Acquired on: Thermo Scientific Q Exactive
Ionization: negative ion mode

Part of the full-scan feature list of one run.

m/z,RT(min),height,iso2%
550.618,5.84,4.8e5,-
140.965,5.84,4.3e5,-
961.547,5.85,1.1e6,-
140.998,5.85,6.8e5,-
686.017,5.85,5.8e5,-
141.041,5.85,5.1e5,-
469.350,5.85,4.8e5,-
140.992,5.85,4.0e5,-
308.030,5.85,3.9e5,-
224.023,5.87,1.1e7,-
635.040,5.87,1.7e6,-
141.033,5.87,5.9e5,-
921.047,5.87,4.7e5,-
280.978,5.87,4.2e5,-
727.019,5.88,7.1e5,-
891.024,5.88,5.0e5,-
142.020,5.89,3.9e7,1
307.027,5.89,3.6e6,-
141.017,5.90,8.7e8,1
225.024,5.90,2.1e6,-
509.021,5.91,9.3e5,-
141.071,5.92,1.0e7,-
305.195,5.92,1.5e6,-
387.273,5.92,9.9e5,-
469.358,5.92,5.3e5,-
223.128,5.93,1.3e6,-
143.023,5.93,7.8e5,-
645.015,5.93,5.2e5,-
99.006,5.94,4.4e5,-
155.002,5.95,1.1e6,-
446.063,5.95,6.9e5,-
610.069,5.95,3.7e5,-
656.996,5.96,1.0e6,-
821.002,5.96,8.5e5,-
903.004,5.96,6.4e5,-
140.963,5.97,1.1e7,-
427.018,5.97,1.7e6,-
574.993,5.97,1.1e6,-
364.060,5.97,8.4e5,-
985.007,5.97,5.8e5,-
528.066,5.97,4.5e5,-
200.054,5.98,4.6e6,-
738.999,5.98,1.1e6,-
119.017,5.98,8.4e5,-
282.057,5.99,9.4e5,-
143.991,6.00,1.6e6,-
223.126,6.00,1.0e6,-
305.192,6.00,1.0e6,-
387.268,6.00,6.2e5,-
141.070,6.01,9.2e6,-
156.991,6.01,9.0e5,-
99.006,6.01,5.6e5,-
304.849,6.01,5.3e5,-
74.024,6.01,4.8e5,-
304.855,6.02,7.4e5,-
138.988,6.02,5.4e5,-
386.784,6.02,4.8e5,-
141.071,6.03,8.5e6,-
140.963,6.03,8.4e6,-
345.015,6.03,2.7e6,-
263.012,6.03,1.6e6,-
222.914,6.03,9.0e5,-
130.087,6.03,7.8e5,-
410.987,6.04,7.7e5,-
492.990,6.04,7.4e5,-
141.070,6.05,7.3e6,-
140.963,6.05,3.0e6,-
181.009,6.05,1.1e6,-
99.006,6.06,6.6e5,-
245.043,6.06,3.9e5,-
99.006,6.07,6.3e5,-
105.989,6.07,4.9e5,-
389.291,6.08,4.3e5,-
119.017,6.13,2.3e6,4
179.038,6.13,1.7e6,5
299.006,6.13,5.6e5,-
390.000,6.13,5.0e5,-
113.061,6.13,4.2e5,-
320.034,6.13,3.8e5,-
141.070,6.14,4.4e6,-
143.991,6.14,3.8e6,-
118.051,6.14,3.2e6,-
156.028,6.14,1.3e6,-
155.071,6.14,4.2e5,-
203.028,6.15,1.2e6,-
227.065,6.15,4.6e5,-
279.092,6.16,5.1e5,-
114.936,6.16,4.8e5,-
141.071,6.17,2.4e6,-
149.945,6.18,6.0e5,-
138.988,6.18,4.8e5,-
140.963,6.19,2.9e6,-
147.946,6.19,1.4e6,-
126.905,6.19,1.3e6,-
156.991,6.20,1.8e6,-
141.071,6.21,2.3e6,-
146.966,6.22,6.3e6,-
125.899,6.22,8.5e5,-
130.087,6.23,8.2e5,-
114.936,6.23,8.0e5,-
